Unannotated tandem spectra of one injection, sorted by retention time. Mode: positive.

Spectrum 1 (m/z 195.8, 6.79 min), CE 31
177.1,42 163.9,999

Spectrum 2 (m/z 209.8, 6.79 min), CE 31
177.9,999 167.1,47 164.0,73 163.0,80 139.1,47

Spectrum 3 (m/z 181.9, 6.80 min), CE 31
164.0,104 163.1,106 150.0,50 149.0,584 136.1,66 135.1,445 134.1,999 133.1,495

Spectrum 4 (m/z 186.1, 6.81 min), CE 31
170.0,744 169.1,999 168.2,402 167.1,936 158.2,57 157.1,159 154.1,47 153.1,61 151.1,137 149.1,63 142.8,207 140.1,78 139.1,191 138.2,67 126.1,40 123.1,243 120.0,117 111.2,64 110.1,464 104.1,82 95.1,68 77.2,45

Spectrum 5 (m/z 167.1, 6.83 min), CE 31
150.1,134 149.1,999 148.0,110 139.1,317 138.1,171 136.0,50 135.0,717 134.2,74 132.1,44 131.3,42 125.2,123 124.1,84 123.0,170 121.1,642 120.1,936 111.2,41 109.2,56 107.2,94 105.0,92 94.9,42

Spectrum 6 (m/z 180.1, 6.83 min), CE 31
163.0,659 162.0,362 161.1,184 152.0,264 150.9,999 148.0,90 146.9,172 135.1,195 134.1,690 133.1,885 132.4,124 123.2,48

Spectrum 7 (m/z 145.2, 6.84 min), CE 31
127.0,999 102.0,57 99.1,286 85.1,184

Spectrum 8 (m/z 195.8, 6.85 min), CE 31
178.0,49 177.1,74 163.9,999

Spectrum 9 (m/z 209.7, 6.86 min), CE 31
192.0,46 191.2,41 177.9,999 167.1,78 164.0,80 163.0,213 139.1,109

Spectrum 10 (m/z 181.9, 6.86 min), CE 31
164.0,144 163.1,123 149.0,317 136.2,56 135.1,404 134.1,999 133.2,462

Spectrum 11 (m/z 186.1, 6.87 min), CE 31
170.0,840 169.0,999 168.2,435 167.1,759 158.1,63 157.2,153 154.1,43 153.0,50 151.1,132 149.1,78 143.1,150 140.1,88 139.1,165 138.1,56 126.1,43 125.1,47 123.2,234 120.1,100 111.2,51 110.2,465 104.1,84 95.1,69 77.1,46

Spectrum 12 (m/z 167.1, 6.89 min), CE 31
150.1,84 149.0,935 148.1,216 139.1,382 138.0,170 136.1,43 135.0,458 134.0,75 132.0,41 125.1,99 124.2,55 123.0,161 121.1,599 120.1,999 109.2,59 107.2,120 105.2,109

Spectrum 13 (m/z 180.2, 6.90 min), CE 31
163.1,791 162.1,422 161.2,168 152.0,209 151.0,424 148.0,46 135.1,259 134.1,999 133.1,804 132.1,74

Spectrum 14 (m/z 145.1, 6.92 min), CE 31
127.0,999 102.0,65 99.1,257 98.3,41 85.1,168

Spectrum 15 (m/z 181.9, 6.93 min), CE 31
164.0,220 163.3,152 149.0,197 136.1,52 135.1,417 134.1,999 133.1,521

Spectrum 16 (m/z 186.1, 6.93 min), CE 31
170.0,900 169.1,999 168.3,515 167.1,742 158.2,64 157.1,167 153.0,74 151.0,185 149.1,89 143.1,126 142.5,53 140.1,72 139.2,135 138.1,49 125.2,42 123.1,221 120.1,94 111.2,60 110.0,446 104.1,91 95.1,74 77.1,59

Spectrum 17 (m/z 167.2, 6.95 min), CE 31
150.2,337 149.1,999 148.4,201 140.1,99 139.1,425 138.2,145 135.0,180 131.1,53 125.1,113 124.1,49 123.1,221 122.1,71 121.1,788 120.1,608 111.1,49 109.2,84 107.1,136 105.0,88 93.2,44 81.1,40

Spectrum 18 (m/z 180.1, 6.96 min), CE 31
163.1,999 162.0,658 161.0,184 152.0,269 151.0,857 149.9,54 148.0,56 146.9,146 137.2,44 135.1,233 134.1,759 133.1,869 132.2,100 105.1,45

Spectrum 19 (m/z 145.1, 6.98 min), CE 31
127.0,999 102.0,76 99.1,271 85.1,170

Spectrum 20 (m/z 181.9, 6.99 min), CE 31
164.0,324 163.2,164 162.0,41 154.1,50 149.1,59 136.1,63 135.1,473 134.1,999 133.1,493

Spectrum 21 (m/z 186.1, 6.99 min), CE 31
170.0,683 169.0,999 168.2,459 167.1,823 158.1,69 157.1,173 153.1,45 151.2,136 149.2,76 143.1,161 142.4,40 141.1,41 140.2,58 139.1,166 138.3,44 126.2,41 123.1,241 120.1,99 111.2,66 110.1,444 104.0,81 95.1,98

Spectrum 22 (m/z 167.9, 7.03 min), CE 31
151.2,235 150.0,999 149.2,604 140.1,212 139.0,324 136.0,48 135.0,56 126.1,67 125.1,124 123.2,164 122.1,155 121.1,372 120.5,64 111.0,54 109.3,48 107.1,122 105.1,57 95.2,46

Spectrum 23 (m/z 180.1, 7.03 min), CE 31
165.1,42 163.1,999 162.0,586 161.2,196 152.1,196 151.0,639 150.2,51 147.0,52 135.1,218 134.1,891 133.1,826 132.2,78 123.2,41

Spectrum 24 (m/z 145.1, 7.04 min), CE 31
127.0,999 102.0,107 99.1,287 98.1,40 85.1,219

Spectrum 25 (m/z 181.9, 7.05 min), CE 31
164.0,414 163.2,172 154.1,42 149.1,41 136.1,67 135.1,420 134.1,999 133.2,544

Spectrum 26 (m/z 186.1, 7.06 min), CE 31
170.0,694 169.1,999 168.3,506 167.1,830 158.1,63 157.1,175 153.0,43 151.1,98 150.4,54 149.1,67 143.1,102 142.5,50 140.2,67 139.2,178 138.3,52 123.2,215 120.1,64 111.2,68 110.1,421 104.1,69 95.1,69

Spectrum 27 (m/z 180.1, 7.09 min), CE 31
163.0,999 162.0,676 161.2,225 152.1,181 151.0,687 147.0,71 145.0,56 137.1,52 135.1,193 134.1,688 133.1,693 132.1,70 123.2,45

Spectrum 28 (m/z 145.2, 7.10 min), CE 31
127.1,999 102.0,120 99.1,277 85.1,238

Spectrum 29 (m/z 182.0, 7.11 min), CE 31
164.0,503 163.2,141 154.1,44 136.1,58 135.1,448 134.1,999 133.2,544

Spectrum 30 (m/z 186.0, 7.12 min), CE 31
170.0,823 169.1,891 168.2,407 167.1,999 158.2,56 157.0,177 153.0,75 151.1,113 149.1,78 143.1,175 140.1,86 139.1,191 138.1,51 125.1,41 123.1,173 120.1,91 111.1,55 110.1,475 104.2,70 95.1,81 77.1,58

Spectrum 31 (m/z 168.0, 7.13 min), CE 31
151.1,218 150.0,999 149.1,490 140.2,210 139.1,237 126.2,61 125.2,104 124.1,48 123.2,152 122.2,126 121.1,321 111.2,40 109.2,47 107.1,83

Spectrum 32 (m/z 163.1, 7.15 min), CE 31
146.0,445 145.1,292 144.2,77 136.1,52 135.1,91 134.0,59 132.0,101 119.1,133 118.1,47 117.0,153 107.1,999 101.1,70 89.1,288

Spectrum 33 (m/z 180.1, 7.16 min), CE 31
163.1,999 162.0,750 161.2,237 152.1,144 150.9,617 147.0,48 137.2,52 135.2,185 134.1,703 133.1,748 132.2,81

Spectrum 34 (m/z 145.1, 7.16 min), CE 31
127.0,999 102.0,112 99.1,254 98.3,44 85.1,217

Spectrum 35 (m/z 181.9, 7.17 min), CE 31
164.0,500 163.2,169 154.2,42 136.1,56 135.1,439 134.2,999 133.1,490

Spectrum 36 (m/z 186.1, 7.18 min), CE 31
170.0,989 169.0,999 168.3,497 167.1,802 158.1,54 157.1,174 153.0,45 151.1,130 149.1,56 143.1,162 140.1,83 139.2,150 138.3,41 126.2,45 123.2,242 120.1,101 111.1,48 110.2,373 104.1,91 95.1,97 77.1,66

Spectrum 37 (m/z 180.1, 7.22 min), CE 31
163.1,999 162.0,793 161.2,225 152.1,190 151.0,558 135.1,172 134.1,638 133.1,681 132.1,53

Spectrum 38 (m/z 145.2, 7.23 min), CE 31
127.1,999 126.2,63 103.1,42 102.1,153 99.1,261 85.1,285

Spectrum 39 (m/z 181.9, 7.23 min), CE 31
163.9,584 163.2,151 136.2,60 135.1,429 134.1,999 133.1,502

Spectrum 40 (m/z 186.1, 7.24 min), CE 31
170.1,787 169.1,999 168.2,381 167.1,738 158.2,65 157.2,158 151.1,121 149.1,74 143.1,126 142.5,55 140.1,61 139.1,190 123.1,242 120.1,110 111.2,58 110.1,382 104.1,92 95.1,84 77.1,43

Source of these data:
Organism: Rattus norvegicus
MS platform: Thermo Q Exactive Orbitrap
Material: brain tissue
Method: positive mode, reversed phase C18-PFP
Run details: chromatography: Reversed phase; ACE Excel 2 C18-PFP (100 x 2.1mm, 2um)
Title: Cocaine administration and withdrawal
Accession: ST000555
